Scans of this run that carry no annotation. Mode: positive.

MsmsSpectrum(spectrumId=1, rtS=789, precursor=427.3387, mass=np.array([427.3383,425.3610,322.2118,164.8988,211.1263,317.7934,389.8900,383.3311,351.1212,311.2767,217.8978,158.9614,156.0648,301.2013,414.2154,415.4802,373.1817,425.2780]), rel=np.array([100,19,11,9,9,8,8,7,7,6,6,6,6,6,6,6,6,6]))

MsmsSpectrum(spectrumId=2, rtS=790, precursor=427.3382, mass=np.array([427.3388,425.3662,390.6846,297.7881,392.4175,419.9226,421.6864,316.7762,226.9450,381.1329,425.3199,222.1908,423.3064,158.9669]), rel=np.array([100,10,4,4,4,4,4,4,4,4,3,3,3,3]))

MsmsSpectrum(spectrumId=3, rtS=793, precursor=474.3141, mass=np.array([474.3165,472.3693,172.1152,472.2578,298.9194,302.1524,129.9829,128.1446,200.9510,404.7153,173.1195,433.3325,271.0468,135.0045,174.1207,467.4560,471.3499]), rel=np.array([100,21,14,11,11,11,10,10,10,9,9,9,8,8,8,8,5]))

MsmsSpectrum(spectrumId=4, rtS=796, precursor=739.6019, mass=np.array([381.2968,226.9472,382.2962,385.2443,265.9622,383.2922,158.9650,243.9374,385.1777,227.0138,364.9306,211.0338,374.3015,636.3558,280.9359,333.9532,182.1128,165.9767,356.8469,424.2198,727.4998,737.6976,173.1318,329.3427,352.8315,467.1931,736.3737,159.9703]), rel=np.array([100,38,22,15,11,9,9,9,8,8,7,7,7,7,6,6,6,6,6,6,6,6,6,6,6,6,6,5]))

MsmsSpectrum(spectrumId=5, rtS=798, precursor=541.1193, mass=np.array([541.1224,200.9500,135.0016,184.8762,397.2021,180.9194,539.4020,223.0546,473.3475,301.0699,344.0264,421.2854,129.9872,470.0881,301.0385,471.3231,368.1732,283.2724,539.3318,453.1420,282.2736,405.3354,233.0843,308.1248,266.0203,531.1494,538.3339,248.2773]), rel=np.array([100,28,14,13,13,13,13,13,13,12,12,12,12,12,11,11,11,10,10,10,10,10,9,9,9,9,9,9]))

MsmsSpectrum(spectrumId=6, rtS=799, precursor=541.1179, mass=np.array([541.1200,354.9957,228.0586,374.9564,308.0237,385.0281,312.2086,147.0634,275.2503,226.9413,200.9451,130.9922,235.1828,281.0359,322.2047,346.9698,471.3709,492.8445,510.3264,519.7395,128.9546,284.3019,497.3750,283.2860,299.0807,266.9497,309.1040,294.8763]), rel=np.array([100,9,9,9,8,8,7,7,7,7,7,6,6,6,6,6,6,6,6,6,6,6,6,6,6,6,6,5]))

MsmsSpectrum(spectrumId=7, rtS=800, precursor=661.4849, mass=np.array([661.4822,158.9661,226.9483,172.1099,457.3252,658.6696,173.1213,247.9013,252.8678,225.8906,252.0424,594.0256,103.8865,151.0777,298.9121,388.1745,489.7432,592.8668,495.2698,613.5188,227.9534,469.3508,659.4821,184.8898,455.3014,551.3235,250.8778,457.3635]), rel=np.array([100,31,12,12,12,12,11,11,11,10,10,9,9,9,9,9,9,9,9,8,8,8,8,8,8,8,7,7]))

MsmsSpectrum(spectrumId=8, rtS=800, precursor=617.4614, mass=np.array([617.4604,615.1393,587.5527,553.4144,611.8241,226.9552,265.9512,583.4062,181.1204,310.9052,330.9628,615.2495,615.5757,116.8963,139.0371,283.2659,360.0310,614.3719,615.4726,389.1751,129.9850,537.1066,162.9444,507.3587,530.3977,228.9582,413.2155,599.3979]), rel=np.array([100,24,13,11,11,10,10,10,9,9,9,9,9,8,8,8,8,8,8,8,7,7,7,7,7,7,7,7]))

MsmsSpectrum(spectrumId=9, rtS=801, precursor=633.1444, mass=np.array([226.9497,633.1512,158.9637,473.5511,228.9611,559.4471,563.3754,160.9585,409.4572,599.4415,430.8990,209.0203,565.1626,573.3945,598.8861,630.5061,227.9623,617.1177,542.7995,344.2148,404.7987,587.5187,321.8688,598.3699,121.8937,201.9054,631.5495,189.0317]), rel=np.array([100,99,65,10,9,8,8,8,8,7,7,7,7,6,6,6,6,6,6,6,6,6,6,6,5,5,5,5]))

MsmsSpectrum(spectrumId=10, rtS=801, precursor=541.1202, mass=np.array([541.1160,227.9563,411.3200,472.3521,181.0855,282.2701,147.0705,200.9644,255.9184,399.1363,426.4649,536.0966,221.0823,226.9567,285.2422,532.3244,158.9623,323.0375,384.3214,200.9443,246.9901,317.1762,122.0387,283.0364,404.0982,538.7866,187.1319,301.0562]), rel=np.array([100,9,8,8,7,7,7,7,7,7,7,7,6,6,6,6,6,6,6,6,5,5,5,5,5,5,5,5]))

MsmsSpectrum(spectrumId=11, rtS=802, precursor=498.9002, mass=np.array([226.9501,158.9639,159.9601,497.3110,284.2279,116.0542,129.0517,173.1710,227.9473,226.8828,429.2480,101.9943,233.0722,363.2328,496.8778,112.9936,228.9520,148.1539,174.1415,387.1946,413.2720,457.3165,361.2327,362.9213,345.1940,430.9320,448.0848,157.1557]), rel=np.array([100,81,12,9,9,9,8,8,8,7,7,7,7,7,7,7,7,6,6,6,6,6,6,6,6,6,6,5]))

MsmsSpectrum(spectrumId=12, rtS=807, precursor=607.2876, mass=np.array([607.2905,547.2638,461.2329,226.9528,355.0718,459.2261,460.2296,447.2151,548.2781,505.2232,445.1981,433.2396,299.0634,265.9594,580.2951,197.9801,506.2233,462.2376,431.1846,487.2296,200.9507,519.2424,434.2403,158.9633,579.3033,221.0914,266.9976,446.7166]), rel=np.array([100,45,30,25,22,21,20,17,17,15,14,13,13,13,12,11,11,11,10,10,10,10,10,9,9,9,8,8]))

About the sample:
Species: Psychotria hoffmannseggiana
Acquired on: impact
Preparation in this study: Plant extracts analysed at 10x, 20x or 100x dilution by LC-MS/MS on a Bruker impact QTOF.
Dose: 100x dilution
Material: plant extract
Data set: Psychotria Plant Extracts
